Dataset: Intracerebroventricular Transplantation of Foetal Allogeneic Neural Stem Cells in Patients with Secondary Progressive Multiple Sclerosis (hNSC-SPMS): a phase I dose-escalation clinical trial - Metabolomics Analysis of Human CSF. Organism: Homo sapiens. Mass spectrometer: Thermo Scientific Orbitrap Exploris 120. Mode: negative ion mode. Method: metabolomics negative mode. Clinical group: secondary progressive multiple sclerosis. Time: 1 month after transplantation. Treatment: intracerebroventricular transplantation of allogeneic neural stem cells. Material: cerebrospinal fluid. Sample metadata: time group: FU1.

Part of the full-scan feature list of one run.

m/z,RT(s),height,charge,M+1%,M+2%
116.9725,9,1.4e5,-,-,-
94.9806,10,1.4e5,-,-,-
93.0207,10,9.5e4,-,-,-
68.0142,12,1.3e5,-,-,-
87.0088,12,1.2e5,-,-,-
101.0608,13,8.2e4,-,-,-
93.0207,13,9.3e4,-,-,-
85.0044,14,7.5e4,-,-,-
116.9725,15,1.3e5,-,-,-
93.0207,17,9.8e4,-,-,-
116.9725,17,1.4e5,-,-,-
86.0248,17,1.0e5,-,-,-
96.9601,18,1.9e5,-,-,-
86.0248,20,1.1e5,-,-,-
85.0044,20,6.7e4,-,-,-
116.9725,21,1.4e5,-,-,-
68.0142,24,1.3e5,-,-,-
109.0408,25,6.9e4,-,-,-
93.0207,26,1.1e5,-,-,-
116.9725,28,1.3e5,-,-,-
93.0207,29,9.5e4,-,-,-
171.1391,32,7.3e4,-,-,-
325.0654,32,1.8e5,1,12,-
86.0248,33,1.2e5,-,-,-
358.5370,33,9.0e4,-,-,-
216.8538,33,7.5e4,-,-,-
244.9395,33,6.3e5,-,-,-
200.9496,33,3.1e5,-,-,-
87.0087,33,2.4e5,-,-,-
439.5634,33,9.9e4,-,-,-
627.2073,33,9.0e4,2,64,-
245.9396,33,8.9e4,-,-,-
101.0244,33,7.4e5,1,4,-
156.9599,33,1.4e5,-,-,-
395.5553,33,1.1e5,-,-,-
97.0408,33,1.0e5,-,-,-
403.0086,33,1.4e5,1,20,-
432.1261,33,1.3e5,1,20,-
294.9934,33,1.2e5,-,-,-
118.9420,33,8.8e4,-,-,-
421.0559,33,6.2e4,-,-,-
101.0608,34,9.7e4,-,-,-
290.9450,34,8.5e5,1,9,-
213.0017,34,4.7e5,-,-,-
401.0508,34,3.7e5,1,16,-
215.5594,34,2.3e5,2,21,-
521.6424,34,1.0e5,-,-,-
121.0295,34,6.6e4,-,-,-
443.8722,34,6.3e4,-,-,-
178.9507,34,6.3e4,-,-,-
184.9548,34,1.2e6,1,4,-
435.0451,34,7.4e5,1,17,5
203.9474,34,5.5e5,1,7,-
289.0678,34,2.8e5,-,-,-
439.9639,34,2.8e5,-,-,-
293.9429,34,2.3e5,1,8,-
302.0518,34,1.8e5,-,-,-
168.9993,34,1.6e5,-,-,-
329.9404,34,1.3e5,-,-,-
271.0572,34,1.3e5,-,-,-
457.1167,34,1.2e5,-,-,-
461.1461,34,1.2e5,1,22,-
447.9588,34,8.3e4,-,-,-
330.9381,34,6.7e4,-,-,-
461.9461,34,6.6e4,-,-,-
175.9526,34,6.3e4,-,-,-
481.6596,34,3.0e5,2,47,-
273.0103,34,3.0e5,1,13,28
405.0287,34,2.2e5,1,20,-
328.9426,34,2.0e5,-,-,-
346.9023,34,1.6e5,-,-,-
326.9341,34,1.6e5,-,-,-
196.8853,34,1.5e5,-,-,-
185.9550,34,1.4e5,-,-,-
91.0221,34,1.4e5,-,-,-
274.9722,34,1.3e5,-,-,-
115.0401,34,1.2e5,-,-,-
140.9649,34,1.1e5,-,-,-
366.8886,34,1.0e5,-,-,-
250.9324,34,9.4e4,-,-,-
124.0404,34,7.7e4,-,-,-
404.9285,34,7.6e4,-,-,-
178.9632,34,7.1e4,-,-,-
288.9876,35,1.3e6,1,8,-
202.9496,35,8.4e5,1,6,40
438.9665,35,3.9e5,-,-,-
344.9067,35,3.8e5,-,-,-
310.9692,35,3.7e5,-,-,-
247.9372,35,3.1e5,1,14,-
74.0248,35,2.8e5,-,-,-
292.9449,35,2.3e5,-,-,-
345.9046,35,2.2e5,-,-,-
440.9613,35,2.0e5,-,-,-
310.9534,35,1.3e5,-,-,-
536.9339,35,1.2e5,1,43,31
254.9493,35,1.1e5,-,-,-
442.8743,35,9.7e4,-,-,-
294.9403,35,9.2e4,-,-,-
116.9492,35,8.8e4,-,-,-
244.9979,35,8.1e4,-,-,-
358.0450,35,7.6e4,-,-,-
122.0248,35,6.0e4,-,-,-
293.0450,35,2.7e5,-,-,-
406.9924,35,2.4e5,-,-,-
420.9938,35,1.8e5,-,-,-
425.0029,35,9.9e4,-,-,-
460.9487,35,9.8e4,-,-,-
149.0096,35,9.3e4,-,-,-
312.9535,35,7.4e4,-,-,-
98.9643,35,7.0e4,-,-,-
194.9275,35,7.2e5,-,-,-
85.0294,35,5.1e5,-,-,-
304.8980,35,1.4e5,-,-,-
143.0714,35,6.6e4,-,-,-
299.5952,35,6.0e4,-,-,-
254.9816,35,5.8e5,-,-,-
248.9785,35,2.9e5,-,-,-
216.9094,35,2.4e5,-,-,-
192.9584,35,1.5e5,-,-,-
250.9756,35,1.2e5,-,-,-
355.5770,35,8.1e4,-,-,-
283.9141,36,9.8e5,-,-,-
237.0075,36,9.7e5,-,-,-
260.0776,36,7.7e5,1,15,-
161.0456,36,4.7e5,-,-,-
135.8948,36,4.2e5,-,-,-
98.9559,36,3.9e5,-,-,-
179.9030,36,3.2e5,-,-,-
242.0670,36,2.9e5,-,-,-
259.0224,36,2.7e5,-,-,-
188.8564,36,2.6e5,-,-,-
132.9002,36,2.4e5,-,-,-
266.9403,36,1.5e5,-,-,-
302.0994,36,1.4e5,-,-,-
189.8542,36,9.7e4,-,-,-
285.0729,36,1.1e6,1,13,-
264.9434,36,5.0e5,-,-,-
154.9188,36,4.8e5,-,-,-
178.9051,36,3.9e5,-,-,-
286.9088,36,3.8e5,-,-,-
130.9986,36,2.7e5,-,-,-
137.8918,36,2.6e5,-,-,-
174.0409,36,2.3e5,-,-,-
145.0143,36,2.2e5,-,-,-
189.0041,36,1.8e5,-,-,-
158.9392,36,1.7e5,-,-,-
208.8574,36,1.6e5,-,-,-
207.0146,36,1.6e5,-,-,-
217.0161,36,1.5e5,-,-,-
261.0728,36,1.4e5,-,-,-
80.0016,36,1.2e5,-,-,-
170.8837,36,9.1e4,-,-,-
189.4947,36,8.9e4,-,-,-
153.8686,36,8.5e4,-,-,-
265.9033,36,8.5e4,-,-,-
140.9665,36,8.3e4,-,-,-
239.0033,36,7.5e4,-,-,-
112.0121,36,7.3e5,1,14,-
209.0302,36,7.0e5,-,-,-
285.9111,36,3.1e5,-,-,-
188.0565,36,1.9e5,-,-,-
180.9006,36,1.6e5,-,-,-
220.9157,36,9.5e4,-,-,-
304.0793,36,8.6e4,-,-,-
72.9931,36,8.4e4,-,-,-
252.0183,36,7.0e4,-,-,-
206.8605,37,2.6e5,-,-,-
599.1944,37,2.4e5,1,40,-
132.9368,37,2.3e5,-,-,-
128.0353,37,2.3e5,-,-,-
299.0935,37,1.7e5,-,-,-
290.0883,37,1.5e5,-,-,-
210.0286,37,1.4e5,-,-,-
543.1587,37,1.4e5,-,-,-
85.0044,37,1.1e5,-,-,-
118.9986,37,1.1e5,-,-,-
285.9157,37,1.0e5,-,-,-
525.1758,37,9.8e4,-,-,-
289.1155,37,9.4e4,-,-,-
288.7784,37,9.3e4,-,-,-
229.0466,37,6.6e4,-,-,-
182.8976,37,6.5e4,-,-,-
638.1245,37,6.3e4,-,-,-
499.0895,37,5.3e5,-,-,-
231.0987,37,3.4e5,-,-,-
193.0351,37,3.1e5,-,-,-
264.9056,37,1.8e5,-,-,-
154.9987,37,1.6e5,-,-,-
247.0571,37,1.2e5,-,-,-
648.1283,37,1.2e5,-,-,-
209.0126,37,9.7e4,-,-,-
353.0594,37,6.1e4,-,-,-
164.8378,37,1.2e6,-,-,-
133.0143,37,3.4e5,-,-,-
558.1677,37,3.3e5,1,29,-
197.8079,37,2.6e5,-,-,-
170.8332,37,2.0e5,-,-,-
98.9668,37,1.9e5,-,-,-
99.0088,37,1.6e5,-,-,-
199.8050,37,1.5e5,-,-,-
